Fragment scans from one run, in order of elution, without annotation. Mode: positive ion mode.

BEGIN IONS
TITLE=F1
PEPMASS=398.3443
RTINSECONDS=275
133.972 10
137.035 7
137.135 7
151.976 7
183.071 9
315.989 10
348.694 7
378.006 10
380.958 10
398.346 100
END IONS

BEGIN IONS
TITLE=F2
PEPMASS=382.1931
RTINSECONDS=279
121.104 74
123.116 35
149.097 30
161.128 39
261.143 31
321.170 92
362.287 34
364.298 35
365.317 57
382.190 100
END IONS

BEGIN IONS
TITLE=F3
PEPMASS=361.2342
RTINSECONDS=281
81.032 8
121.101 11
137.062 8
237.163 12
257.168 9
268.214 8
316.245 11
325.220 14
341.312 11
361.234 100
END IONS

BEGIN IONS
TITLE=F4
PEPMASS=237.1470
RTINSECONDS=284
149.057 6
195.063 6
211.123 6
213.826 10
235.175 3
237.147 100
END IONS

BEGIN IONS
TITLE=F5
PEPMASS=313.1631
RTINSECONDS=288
109.104 10
123.081 8
135.118 9
181.058 7
193.157 9
226.091 7
251.091 8
259.144 11
297.135 12
313.160 100
END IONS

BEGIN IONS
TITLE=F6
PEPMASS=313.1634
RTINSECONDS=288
119.082 7
123.074 9
179.147 7
199.065 9
231.076 7
237.183 8
271.147 8
311.146 7
311.228 10
313.166 100
END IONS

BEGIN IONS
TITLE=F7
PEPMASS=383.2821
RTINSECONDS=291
171.139 100
172.142 10
365.252 10
366.260 3
END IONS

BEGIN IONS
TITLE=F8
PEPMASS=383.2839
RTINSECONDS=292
171.138 100
172.141 15
365.250 7
END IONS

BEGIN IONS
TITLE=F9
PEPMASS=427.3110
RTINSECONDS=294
171.138 100
172.140 8
409.279 19
410.282 5
END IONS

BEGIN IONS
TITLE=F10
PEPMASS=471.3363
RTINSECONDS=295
89.060 3
133.087 3
171.138 100
172.142 10
453.306 17
454.309 4
471.336 4
END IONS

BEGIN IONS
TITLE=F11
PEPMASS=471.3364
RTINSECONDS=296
133.086 4
171.139 100
172.143 9
453.305 20
454.310 7
471.334 4
END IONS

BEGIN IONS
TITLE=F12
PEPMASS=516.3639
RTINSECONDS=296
133.086 4
171.139 100
172.142 11
497.331 16
498.335 4
514.357 19
END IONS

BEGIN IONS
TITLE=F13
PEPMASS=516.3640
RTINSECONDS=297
89.060 4
133.086 5
171.138 100
172.142 10
177.113 3
497.333 17
498.334 5
514.358 22
END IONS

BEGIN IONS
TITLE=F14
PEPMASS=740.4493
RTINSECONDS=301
171.139 3
595.329 4
740.449 100
END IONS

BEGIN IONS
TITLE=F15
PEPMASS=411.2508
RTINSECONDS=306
84.082 1
149.134 1
205.197 1
215.097 1
231.119 1
235.074 1
291.155 1
351.183 3
409.220 1
411.250 100
END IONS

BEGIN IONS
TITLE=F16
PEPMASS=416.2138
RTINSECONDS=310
85.028 3
107.083 4
119.086 100
120.090 15
133.064 3
135.080 13
416.214 4
END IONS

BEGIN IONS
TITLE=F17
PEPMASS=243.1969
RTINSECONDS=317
96.088 52
97.064 54
99.079 69
113.062 44
132.990 42
162.136 52
179.182 44
197.188 100
207.179 77
228.829 73
END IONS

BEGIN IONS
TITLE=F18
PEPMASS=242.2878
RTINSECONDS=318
85.060 5
93.068 5
97.063 4
105.044 6
117.094 5
137.134 4
151.110 5
186.226 5
223.161 7
242.287 100
END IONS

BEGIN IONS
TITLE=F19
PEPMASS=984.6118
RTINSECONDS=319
121.862 11
173.083 12
225.095 13
357.146 55
506.328 27
507.336 19
566.347 100
567.354 15
691.433 78
692.435 26
END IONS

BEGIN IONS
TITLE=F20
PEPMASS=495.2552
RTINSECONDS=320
133.100 14
147.113 15
175.151 28
237.146 13
315.190 12
349.235 11
375.217 20
435.236 27
493.260 20
495.261 100
END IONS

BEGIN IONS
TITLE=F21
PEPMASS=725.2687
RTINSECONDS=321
129.056 23
145.048 33
147.070 25
163.059 64
309.118 27
357.279 67
415.281 100
416.283 32
433.294 48
723.329 63
END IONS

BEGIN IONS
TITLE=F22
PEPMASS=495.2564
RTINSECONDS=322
133.087 12
147.118 13
175.146 14
357.157 13
375.213 19
413.257 12
433.233 12
435.231 20
437.213 15
495.262 100
END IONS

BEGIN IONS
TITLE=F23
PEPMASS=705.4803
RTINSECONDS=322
135.116 23
243.203 14
247.169 16
337.259 24
355.266 24
356.269 19
357.280 100
358.283 30
373.276 39
375.289 25
END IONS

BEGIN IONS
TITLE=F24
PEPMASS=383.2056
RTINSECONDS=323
84.006 12
95.086 10
125.097 19
135.124 10
156.076 12
185.120 17
238.139 10
323.181 16
381.217 12
383.209 100
END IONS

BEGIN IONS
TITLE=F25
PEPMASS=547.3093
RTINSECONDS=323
95.082 7
171.139 6
315.078 6
351.218 6
411.246 7
425.176 6
529.444 7
544.364 7
545.329 10
547.310 100
END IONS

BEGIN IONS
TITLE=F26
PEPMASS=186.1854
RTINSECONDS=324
103.050 5
128.096 4
170.015 4
170.080 5
181.955 6
186.186 100
END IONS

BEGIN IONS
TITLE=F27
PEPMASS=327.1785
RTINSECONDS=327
105.067 10
175.119 5
185.028 7
204.043 6
231.177 6
233.155 6
240.196 7
282.273 5
325.162 14
327.176 100
END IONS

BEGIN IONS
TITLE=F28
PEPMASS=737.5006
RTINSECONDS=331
131.078 8
147.908 11
233.965 8
302.214 9
378.386 9
495.313 8
717.318 9
734.407 9
735.341 11
737.507 100
END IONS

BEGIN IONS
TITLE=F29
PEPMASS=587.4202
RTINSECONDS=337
89.059 5
133.085 4
199.170 100
200.173 12
569.390 14
570.390 5
587.420 14
END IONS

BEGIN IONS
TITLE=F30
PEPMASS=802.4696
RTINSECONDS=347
281.256 6
313.262 5
314.269 5
415.222 7
433.233 56
434.241 10
435.243 6
455.303 5
476.275 100
477.280 28
END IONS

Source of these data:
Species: Homo sapiens
Instrument: maXis impact HD
Preparation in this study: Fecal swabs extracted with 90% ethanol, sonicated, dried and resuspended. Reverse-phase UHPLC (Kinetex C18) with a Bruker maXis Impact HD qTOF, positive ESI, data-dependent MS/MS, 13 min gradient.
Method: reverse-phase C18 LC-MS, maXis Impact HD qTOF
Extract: 90% ethanol-water
Material: stool (fecal swab)
Dataset: American Gut Phase 1 - Metabolomics
Tags: human, stool, fecal, metabolome
